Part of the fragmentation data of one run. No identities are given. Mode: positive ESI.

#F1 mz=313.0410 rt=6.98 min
(201.0940 52); (211.0957 50); (226.0714 41); (231.0193 34); (241.0866 73); (242.0544 103); (242.0673 72); (243.0598 52); (257.0732 98); (257.0861 379); (258.0806 67); (270.0537 309); (285.0753 573); (285.0911 119); (286.0874 45); (296.2382 73); (298.0471 999); (299.0555 125)

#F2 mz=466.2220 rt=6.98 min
(99.0444 999); (193.1320 528); (449.2539 380)

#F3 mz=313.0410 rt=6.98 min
(131.0906 71); (151.0436 107); (226.0703 69); (242.0539 80); (242.0628 217); (243.0611 60); (257.0786 449); (257.0885 208); (258.0996 72); (270.0420 88); (270.0512 202); (270.0613 202); (281.0482 70); (285.0789 999); (286.0800 128); (296.2427 101); (298.0496 901); (299.0532 180)

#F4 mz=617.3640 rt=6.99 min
(89.0613 181); (175.1568 147); (237.0778 198); (245.1864 160); (311.1370 210); (426.2159 240); (428.3447 177); (471.2116 151); (485.2341 257); (489.2583 143); (497.2194 173); (532.2602 139); (550.2460 151); (564.9451 164); (576.2728 139); (609.4568 349); (613.2449 164); (617.3574 999)

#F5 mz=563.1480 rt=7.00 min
(98.0277 636); (117.0955 681); (133.0846 651); (164.0779 757); (182.0944 454); (254.1531 696); (259.1942 575); (265.1119 606); (265.1229 803); (275.1584 515); (300.1589 909); (303.1643 545); (338.1794 484); (422.3571 636); (435.9842 454); (444.8534 999); (472.8832 545); (500.3197 500)

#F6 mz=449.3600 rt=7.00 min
(164.0639 23); (181.1295 24); (225.1979 999); (226.2000 108); (226.2098 59); (226.8593 28); (234.0395 55); (239.1549 26); (288.9525 28); (329.0770 24); (360.2700 25); (367.2312 37); (369.0023 41); (370.2102 30); (372.2154 25); (378.1170 24); (431.2271 29); (431.2831 24)

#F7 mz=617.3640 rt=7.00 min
(87.0432 482); (103.0807 770); (119.0920 379); (147.1091 591); (161.1152 482); (177.1233 609); (288.1520 345); (431.2345 471); (436.2149 735); (451.3086 999); (460.0532 356); (462.7599 804); (475.2793 402); (511.1875 471); (545.2147 356); (545.2895 390); (550.0980 494); (608.8447 690)

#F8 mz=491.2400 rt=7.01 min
(71.0516 423); (172.1365 341); (207.0599 458); (207.0741 341); (229.0350 341); (268.2137 353); (279.1111 329); (298.1194 376); (303.1414 329); (363.6999 423); (367.0836 353); (403.2607 494); (409.2348 655); (418.2378 458); (430.2666 999); (451.2722 400); (457.1573 529); (473.2936 400)

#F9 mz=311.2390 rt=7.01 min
(81.0730 88); (83.0825 71); (97.0659 99); (100.1133 65); (107.0866 80); (122.1109 65); (131.0818 65); (149.1295 86); (149.1376 85); (156.1848 68); (166.1610 823); (194.1577 999); (229.1706 65); (255.0622 60); (266.1651 150); (270.0496 88); (285.0953 91); (298.0504 72)

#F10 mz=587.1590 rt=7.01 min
(89.0609 180); (149.0254 175); (157.0498 165); (189.0558 295); (207.0627 618); (207.0751 413); (215.0918 165); (233.0806 134); (247.0933 140); (252.1094 190); (277.0736 182); (335.1253 184); (355.0780 586); (363.0979 130); (413.1295 999); (414.1299 306); (498.2661 147); (558.7881 136)

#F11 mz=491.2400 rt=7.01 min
(109.1055 799); (135.1176 636); (211.1475 836); (238.7279 527); (250.1266 563); (306.1419 708); (307.1645 726); (332.2156 508); (369.1161 672); (371.2540 527); (386.1426 999); (391.1871 708); (391.2444 781); (404.2620 763); (409.1171 527); (409.1863 745); (415.1355 599); (429.1931 545)

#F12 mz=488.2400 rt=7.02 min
(89.0623 846); (99.0435 385); (115.0624 337); (207.0661 999); (265.1169 627); (273.2467 319); (327.1760 251); (334.6617 264); (365.1549 313); (399.1132 264); (408.2185 239); (452.2726 583); (452.3069 356); (461.2314 411); (479.2508 435); (479.7423 300); (481.2620 251)

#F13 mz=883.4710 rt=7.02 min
(141.0203 31); (145.0491 40); (163.0600 50); (177.1656 26); (365.3207 24); (405.3459 75); (405.3593 102); (406.3546 20); (423.3607 999); (424.3671 271); (527.3808 43); (528.3813 29); (581.3866 107); (582.3933 23); (599.3928 110); (600.4085 21); (883.4699 39)

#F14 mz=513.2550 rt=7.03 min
(89.0624 749); (145.1073 577); (169.0984 484); (179.0757 609); (252.8835 562); (276.1257 593); (276.1502 812); (316.1729 562); (338.2544 655); (341.2872 546); (349.1247 500); (388.0048 531); (413.9697 999); (442.2257 609); (452.4539 749); (482.0976 687); (495.3254 817); (505.7656 624)

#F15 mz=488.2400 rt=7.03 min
(99.0447 999); (149.0339 779); (330.1268 818)

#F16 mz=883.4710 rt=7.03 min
(141.0163 27); (163.0598 50); (163.0718 24); (177.0447 22); (203.1790 26); (217.1946 40); (405.3507 100); (423.3624 999); (424.3701 208); (509.3616 23); (527.3866 31); (581.3868 120); (582.3852 31); (582.4060 20); (599.3857 30); (599.4050 39); (883.4771 35)

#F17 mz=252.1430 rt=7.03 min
(85.0677 127); (105.0699 327); (115.0584 157); (135.1209 96); (157.0778 95); (161.0574 419); (161.0641 999); (162.0767 124); (180.0821 461); (180.0901 126); (194.0953 109); (208.1171 167); (210.1344 170); (218.1177 150); (222.1253 165); (235.1174 282); (236.1460 132); (237.1528 604)

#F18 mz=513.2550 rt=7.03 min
(77.0453 640); (153.0854 500); (191.1204 615); (227.1770 666); (235.1938 640); (277.9030 666); (281.7086 628); (293.2064 640); (296.1693 435); (303.1420 628); (312.2522 999); (373.1945 781); (406.2156 602); (473.0202 487); (473.2518 564); (474.2477 679); (485.2449 525); (495.2628 525)

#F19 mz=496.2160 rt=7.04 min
(88.0430 236); (102.0670 156); (154.1232 301); (209.0928 176); (251.0911 391); (265.1076 753); (269.8333 171); (283.0770 151); (344.1599 286); (347.1933 256); (368.7902 206); (388.8267 251); (439.1065 999); (442.2622 211); (445.2207 316); (455.0240 176); (455.2868 356); (469.2647 231)

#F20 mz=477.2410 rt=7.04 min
(121.0673 542); (144.0845 999); (147.0849 513); (177.1139 593); (177.1295 395); (215.1347 264); (229.0746 409); (274.1932 361); (285.1389 264); (304.2694 437); (345.1924 319); (369.9020 486); (395.1542 319); (401.0464 312); (417.2940 291); (437.2450 430); (459.2425 291); (459.3128 597)

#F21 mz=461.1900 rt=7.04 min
(180.1093 392); (194.1275 372); (197.1345 372); (231.0630 343); (251.0975 578); (261.1228 411); (283.1275 431); (344.2072 480); (353.2343 509); (359.1873 421); (363.1776 882); (375.1099 999); (379.1258 382); (379.1986 411); (380.1148 480); (403.2040 480); (416.0830 578); (443.2701 685)

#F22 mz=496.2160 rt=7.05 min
(89.0667 247); (114.0937 630); (139.0780 480); (169.0844 210); (207.0772 330); (223.0650 255); (251.0828 999); (251.0944 912); (253.0737 247); (259.1328 225); (265.1128 840); (279.1829 547); (296.1894 255); (346.1775 217); (383.1226 622); (420.2196 270); (439.1092 277); (461.2917 255)

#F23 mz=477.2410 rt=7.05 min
(89.0600 234); (99.0434 281); (100.1209 404); (121.0695 289); (138.0777 211); (144.0700 246); (224.8486 211); (232.0178 217); (257.0822 264); (298.2280 410); (319.2192 258); (351.1902 234); (356.1874 205); (394.1917 275); (415.3101 351); (419.1836 310); (436.7445 310); (477.2360 999)

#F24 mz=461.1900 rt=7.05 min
(67.0582 470); (116.0709 423); (125.0647 364); (127.0578 576); (155.1308 505); (181.1322 388); (200.0789 388); (252.1920 482); (265.0973 999); (297.1289 858); (342.2095 447); (366.2337 388); (373.2391 623); (375.1128 937); (378.0958 388); (380.1126 388); (402.3265 388); (445.2519 447)

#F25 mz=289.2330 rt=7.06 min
(125.1080 999); (126.1106 21); (126.1189 28); (207.1863 643); (208.1897 54); (208.2013 21)

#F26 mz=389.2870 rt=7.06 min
(151.1141 149); (193.1274 110); (207.1506 417); (221.1159 388); (225.1563 395); (242.1008 101); (246.1472 90); (253.1457 467); (261.1524 92); (268.0114 97); (281.1343 338); (281.1512 137); (307.2386 999); (308.2145 94); (308.2301 341); (308.2466 416); (372.2158 105); (377.1788 213)

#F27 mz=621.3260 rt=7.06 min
(265.1080 67); (265.1175 56); (335.1092 61); (335.8199 76); (355.0867 73); (413.1188 192); (413.1358 205); (414.1245 79); (421.1578 50); (490.2306 125); (513.7220 60); (539.2902 67); (540.1894 52); (581.2680 64); (585.1171 63); (587.1750 108); (612.8838 55); (621.3331 999)

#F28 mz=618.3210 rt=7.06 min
(89.0590 327); (145.1012 253); (197.0914 308); (239.1136 253); (276.1340 234); (305.1917 345); (409.7046 284); (481.2665 241); (490.2250 370); (490.2524 444); (490.7412 247); (493.2381 382); (560.8053 407); (589.3120 999); (589.3408 554); (589.8194 475); (601.2721 364); (610.8301 253)

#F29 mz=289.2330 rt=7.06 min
(125.1075 999); (126.1139 27); (207.1865 584); (208.1923 83)

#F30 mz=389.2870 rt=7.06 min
(109.0635 106); (175.1133 280); (193.1167 195); (193.1288 168); (207.1459 122); (207.1562 203); (221.1172 177); (225.1681 141); (253.1402 440); (253.1474 213); (263.1264 180); (281.1363 192); (281.1490 623); (296.0971 148); (307.2265 208); (307.2412 999); (308.2489 122); (330.1345 137)

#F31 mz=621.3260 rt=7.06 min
(104.0723 207); (149.0251 202); (157.0654 202); (184.0837 221); (207.0579 255); (207.0689 452); (251.2441 222); (318.2210 192); (322.8698 370); (371.2366 207); (413.1143 598); (413.1296 999); (439.1750 365); (545.1881 192); (558.3038 197); (563.3219 202); (576.2167 291); (612.8397 217)

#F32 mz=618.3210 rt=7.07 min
(151.0767 415); (166.0870 363); (171.1447 348); (174.1475 599); (209.1214 281); (361.2010 303); (417.2124 252); (462.7527 348); (490.2335 999); (490.7351 444); (493.2236 266); (512.3292 363); (571.4039 481); (589.3102 363); (589.7958 311); (589.8267 303); (602.2959 266); (613.6464 459)

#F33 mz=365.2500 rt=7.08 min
(105.0694 26); (126.0478 127); (126.0543 329); (127.0519 47); (133.1035 26); (166.1338 33); (176.0532 31); (223.0936 37); (240.2325 747); (241.2374 98); (262.2143 367); (263.1230 28); (263.2170 60); (284.2729 50); (307.2740 999); (308.2720 82); (308.2949 40); (365.2480 36)

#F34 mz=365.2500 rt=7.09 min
(109.1070 81); (121.0668 53); (123.1219 63); (126.0525 374); (193.0823 48); (221.1182 49); (223.0918 81); (224.1244 56); (240.2314 696); (240.2515 69); (241.2306 43); (241.2380 125); (247.1363 40); (251.1388 46); (262.2135 394); (307.2723 999); (308.2735 168); (308.2913 42)

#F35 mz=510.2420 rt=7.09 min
(99.0434 40); (175.1443 38); (207.0611 50); (207.0690 64); (261.0287 129); (265.1085 425); (335.0336 67); (347.0769 56); (407.0811 139); (407.0982 55); (417.2051 39); (421.3429 41); (481.0858 999); (482.0854 56); (490.2289 484); (490.2452 192); (490.7347 268); (491.2334 92)

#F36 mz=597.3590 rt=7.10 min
(149.1352 322); (159.1180 222); (163.1479 288); (177.1619 204); (177.1746 276); (189.1684 668); (215.1787 188); (227.1793 291); (245.1909 202); (255.2159 212); (267.2146 455); (403.3301 741); (403.3467 383); (421.3481 999); (421.3633 204); (422.3511 285); (525.3251 188); (579.3711 708)

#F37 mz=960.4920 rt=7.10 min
(129.0555 172); (490.2314 237); (659.7730 232); (723.3011 192); (723.8075 189); (732.3018 706); (732.7924 438); (732.8199 228); (806.4315 155); (814.4299 211); (887.4517 701); (887.4846 180); (887.9421 410); (887.9670 876); (888.4505 276); (888.4926 157); (888.9584 267); (960.4972 999)

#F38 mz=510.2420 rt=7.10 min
(95.0869 39); (168.0307 51); (177.1657 65); (207.0628 46); (229.0536 37); (261.0256 142); (261.0340 58); (265.1082 229); (335.0284 73); (335.0441 44); (407.0842 196); (407.0971 61); (421.3415 41); (481.0858 999); (482.0811 36); (490.2294 542); (490.7313 192); (491.2290 69)

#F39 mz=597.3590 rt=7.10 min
(141.0161 313); (145.1045 354); (149.1345 371); (175.1534 291); (177.1698 355); (189.1620 631); (253.1930 377); (255.2160 776); (267.2091 416); (273.2257 272); (285.2175 277); (403.3295 483); (403.3436 586); (404.3402 409); (421.3447 585); (421.3611 355); (579.3661 999); (580.3732 331)

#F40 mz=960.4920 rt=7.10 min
(129.0581 112); (490.2297 151); (644.7863 144); (659.2611 187); (723.3119 130); (732.2844 135); (732.3048 352); (732.7988 244); (733.2988 160); (806.4332 298); (806.9352 194); (807.4359 171); (814.4141 109); (887.4520 442); (887.9560 629); (888.4535 268); (888.9545 165); (960.4840 999)

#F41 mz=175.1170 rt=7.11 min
(77.0383 145); (79.0535 296); (81.0759 148); (91.0529 622); (103.0546 206); (105.0643 234); (105.0721 999); (115.0534 264); (117.0671 238); (119.0851 885); (119.0940 389); (120.0936 145); (129.0647 131); (131.0872 360); (133.1033 955); (144.0931 233); (145.0969 409); (145.1077 205)

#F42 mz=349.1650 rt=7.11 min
(84.9945 508); (119.0844 438); (124.9686 491); (133.1048 771); (175.1493 508); (178.1142 421); (181.1800 491); (185.0704 473); (206.9432 684); (220.0629 999); (233.1027 438); (247.1637 456); (284.1647 438); (287.1997 526); (293.1821 999); (309.2538 788); (332.1582 578); (349.1641 806)

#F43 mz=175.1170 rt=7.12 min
(77.0087 130); (77.0404 101); (91.0521 340); (91.0617 116); (103.0586 94); (104.0635 121); (105.0684 394); (105.0737 319); (116.0586 89); (117.0743 306); (119.0875 999); (131.0845 321); (133.1017 366); (133.1142 98); (134.1039 181); (145.0967 126); (145.1036 190); (147.1169 157)

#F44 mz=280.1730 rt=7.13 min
(93.0719 91); (96.0532 122); (130.0689 93); (155.0627 114); (170.8766 117); (174.0540 161); (201.0443 274); (201.0516 358); (202.0529 999); (208.1162 247); (209.1205 119); (210.1411 117); (222.1327 174); (223.1327 109); (236.1505 86); (239.1116 88); (250.1584 164); (250.1708 106)

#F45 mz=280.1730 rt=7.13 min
(95.0877 154); (120.0856 71); (133.9193 81); (135.0861 168); (147.0037 81); (170.0907 96); (174.0612 71); (175.1110 73); (198.1246 91); (199.1348 91); (201.0437 397); (202.0490 999); (207.1293 93); (222.1241 137); (251.1689 215); (264.1609 71); (264.1787 80); (265.1826 130)

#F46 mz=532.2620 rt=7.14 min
(99.0453 919); (491.7454 982); (513.1729 999)

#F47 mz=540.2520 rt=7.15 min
(143.0716 339); (153.1333 270); (166.0733 432); (239.1415 555); (241.0549 254); (250.0792 355); (265.1068 285); (321.1453 362); (350.0568 355); (385.2232 308); (420.1560 308); (422.3221 347); (463.3762 370); (479.0297 332); (487.0145 355); (489.8409 254); (531.8203 416); (540.2482 999)

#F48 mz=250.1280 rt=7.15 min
(71.0511 29); (91.0578 41); (111.0604 28); (118.9445 49); (119.0964 35); (149.1412 35); (182.0695 36); (194.1024 35); (194.1306 29); (197.0268 32); (207.1032 36); (208.1107 60); (220.1015 64); (220.1187 32); (221.1140 58); (222.1272 46); (232.1131 36); (235.1383 999)

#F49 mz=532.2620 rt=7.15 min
(99.0443 999); (202.1074 565); (232.1314 514); (481.0768 433)

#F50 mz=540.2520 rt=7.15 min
(86.0622 326); (112.9914 427); (113.1074 404); (133.0806 505); (229.1601 337); (255.1276 348); (264.2163 438); (275.2045 314); (303.1322 808); (339.2235 359); (368.6967 404); (379.3207 494); (462.1927 314); (494.2063 348); (495.0632 314); (519.6708 371); (523.3242 999); (530.5472 326)

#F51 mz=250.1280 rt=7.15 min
(83.0915 43); (105.0695 51); (119.0867 55); (121.0379 44); (123.0396 34); (169.1031 49); (175.1130 30); (197.1344 31); (209.1191 31); (220.1132 46); (221.0496 27); (221.1143 44); (222.1301 243); (223.1295 30); (234.1193 61); (235.1359 999); (236.1325 38); (236.1435 77)

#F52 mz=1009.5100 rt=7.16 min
(331.0961 5); (687.1592 11); (709.1749 8); (919.4022 5); (970.5950 7); (1009.4979 999)

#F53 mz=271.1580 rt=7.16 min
(124.0836 491); (131.0619 458); (147.0772 442); (157.1054 721); (160.1160 704); (162.0858 475); (167.0441 442); (172.0514 590); (173.0666 442); (175.1210 475); (183.1588 819); (185.1385 507); (187.1465 491); (189.1064 524); (211.1379 999); (213.0581 557); (225.8632 426); (228.0496 442)

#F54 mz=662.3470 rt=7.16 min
(117.0902 419); (133.0882 999); (177.1218 400); (222.0492 362); (422.1964 371); (423.1666 466); (494.1568 542); (502.3579 371); (541.0947 400); (549.7845 704); (624.4115 466); (633.3453 473); (633.8303 371); (633.8752 438); (634.3630 371); (642.3186 495); (648.4468 504); (653.8483 390)

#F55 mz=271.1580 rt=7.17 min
(95.0855 382); (100.0763 641); (127.0530 227); (135.0441 309); (148.0844 341); (149.1150 227); (167.0870 999); (169.1099 455); (171.1099 268); (183.0866 252); (187.0640 292); (200.1457 382); (201.1363 331); (212.2335 422); (227.1655 235); (239.0948 235); (243.2048 252); (255.1835 268)

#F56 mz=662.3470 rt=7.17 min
(99.0844 523); (117.0911 999); (175.1323 999); (191.1064 616); (294.1872 569); (297.1933 802); (464.2599 569); (517.3530 430); (575.8545 639); (580.3017 581); (605.1767 418); (608.8546 639); (614.3492 569); (633.3455 720); (633.8725 848); (634.3333 767); (645.3611 523); (654.3639 814)

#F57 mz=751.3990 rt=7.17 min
(133.0845 17); (143.1058 14); (158.0569 12); (279.1895 27); (299.1615 12); (354.2393 14); (377.0863 14); (415.9081 21); (434.2279 15); (523.6154 13); (579.3320 22); (601.2375 16); (644.3115 13); (661.1089 15); (665.7271 24); (698.9288 75); (742.7565 15); (751.4102 999)

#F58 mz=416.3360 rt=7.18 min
(83.0853 57); (149.0230 131); (205.1267 54); (235.1759 107); (235.1894 105); (251.0990 66); (252.2068 149); (252.2186 66); (254.1380 80); (285.0951 89); (291.1657 59); (292.2102 69); (310.2705 118); (334.1801 54); (334.2757 362); (334.2877 999); (335.2903 135); (375.1742 64)

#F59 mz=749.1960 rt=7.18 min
(89.0632 46); (133.0899 22); (155.1211 16); (191.1316 24); (199.0914 20); (221.0848 16); (288.2845 14); (293.1935 26); (317.1046 14); (443.2961 17); (506.0078 14); (585.2934 14); (622.3040 18); (695.3416 25); (732.4299 16); (740.8321 21); (745.1089 25); (749.2043 999)

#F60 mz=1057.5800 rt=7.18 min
(109.1057 41); (115.0364 42); (133.0484 59); (149.1386 39); (405.3536 107); (423.3647 999); (424.3605 158); (424.3750 88); (441.3707 52); (581.3910 249); (582.3967 75); (599.3827 78); (599.4066 118); (600.4066 37); (719.4860 77); (731.4583 57); (912.4805 39); (912.5200 77)

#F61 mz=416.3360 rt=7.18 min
(123.0493 127); (149.1243 134); (153.0201 153); (195.8770 142); (229.0980 127); (235.1802 249); (235.1918 474); (236.9539 179); (248.2129 209); (250.1040 246); (252.2065 413); (263.1733 142); (334.2870 999); (334.3011 331); (334.8345 226); (334.8461 201); (335.2878 268); (357.2093 265)

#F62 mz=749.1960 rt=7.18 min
(89.0586 24); (133.0836 27); (290.0992 19); (319.1675 22); (369.0674 24); (459.9039 19); (491.0991 19); (503.2570 26); (551.9834 19); (602.2216 26); (630.2173 19); (644.4768 27); (654.1635 27); (672.3840 20); (690.8651 33); (732.3867 35); (733.5328 33); (749.2048 999)

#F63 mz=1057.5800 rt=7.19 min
(116.0498 58); (309.1196 43); (323.1002 40); (405.3506 83); (423.3609 999); (424.3633 270); (425.3738 41); (555.4081 54); (581.3855 116); (582.3826 109); (599.3946 93); (600.4000 94); (881.4363 48); (911.5029 45); (931.0630 63); (998.9291 51); (1040.9969 49); (1057.5784 41)

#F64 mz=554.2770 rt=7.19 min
(554.1316 7); (554.2964 999)

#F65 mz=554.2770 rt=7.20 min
(133.0890 735); (214.2505 749); (330.0724 999)

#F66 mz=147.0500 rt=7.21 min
(51.0238 60); (77.0379 559); (77.0432 415); (77.0482 81); (79.0595 109); (88.9782 93); (91.0518 173); (91.0577 254); (103.0501 49); (105.0348 999); (105.0686 101); (107.0634 54); (115.0506 319); (119.0658 82); (119.0851 152); (121.0323 49); (127.0577 125); (131.0891 54)

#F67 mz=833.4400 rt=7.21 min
(149.0233 27); (150.0319 22); (151.0426 18); (237.1893 16); (473.1470 52); (474.1510 61); (474.1664 45); (567.4225 19); (607.2288 15); (683.7670 22); (711.2038 19); (711.2418 28); (727.8361 17); (816.4691 29); (817.4720 42); (822.1201 47); (824.4058 18); (833.4495 999)

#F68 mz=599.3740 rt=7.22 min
(109.1057 432); (135.1196 331); (161.1330 449); (163.1466 313); (175.1477 440); (177.1656 463); (189.1651 476); (201.1640 422); (203.1801 681); (217.1965 819); (219.1749 290); (227.1796 308); (229.1954 454); (269.2281 317); (405.3499 779); (406.3640 388); (423.3680 999); (581.3873 903)

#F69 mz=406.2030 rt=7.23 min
(121.1021 22); (134.1119 20); (254.2110 23); (293.1472 999); (294.1501 126)

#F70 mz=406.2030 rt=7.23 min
(95.0857 27); (109.0998 23); (293.1477 999); (294.1504 164)

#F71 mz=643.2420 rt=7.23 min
(207.0666 273); (281.0985 746); (281.1151 292); (299.1076 295); (299.1279 268); (367.1302 530); (367.1483 302); (385.1480 869); (401.3759 180); (412.8062 224); (445.1695 218); (453.1538 241); (453.1758 999); (454.1725 246); (471.1852 376); (539.2172 672); (558.2358 197); (595.3589 180)

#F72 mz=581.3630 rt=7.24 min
(119.0844 445); (121.1003 569); (133.1006 454); (135.1190 524); (147.1183 520); (159.1210 464); (173.1350 458); (175.1503 548); (177.1650 684); (189.1648 467); (201.1663 600); (203.1841 589); (217.1952 999); (229.1953 729); (255.2132 461); (269.2349 424); (365.2016 400); (405.3592 892)

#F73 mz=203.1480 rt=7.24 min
(77.0436 115); (91.0537 158); (91.0610 128); (95.0863 205); (105.0658 260); (105.0741 558); (107.0877 236); (117.0708 261); (119.0886 999); (121.1049 158); (130.0755 162); (131.0885 276); (133.1029 688); (142.0809 110); (145.0989 210); (147.1159 432); (159.1127 112); (161.1338 158)

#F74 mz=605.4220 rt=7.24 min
(109.1019 141); (129.0544 194); (177.1640 257); (203.1806 149); (207.0622 254); (207.1736 137); (219.1863 191); (221.1952 148); (229.1968 137); (247.2138 169); (383.3339 148); (384.3321 121); (405.3599 181); (413.1202 161); (423.3611 926); (424.3605 415); (441.3704 999); (464.2422 175)

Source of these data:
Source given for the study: cover crops
Preparation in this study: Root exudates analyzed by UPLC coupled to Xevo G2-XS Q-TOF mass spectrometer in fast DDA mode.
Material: root exudate
Data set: CoverCrop RootExudates LCMS/MS DDA
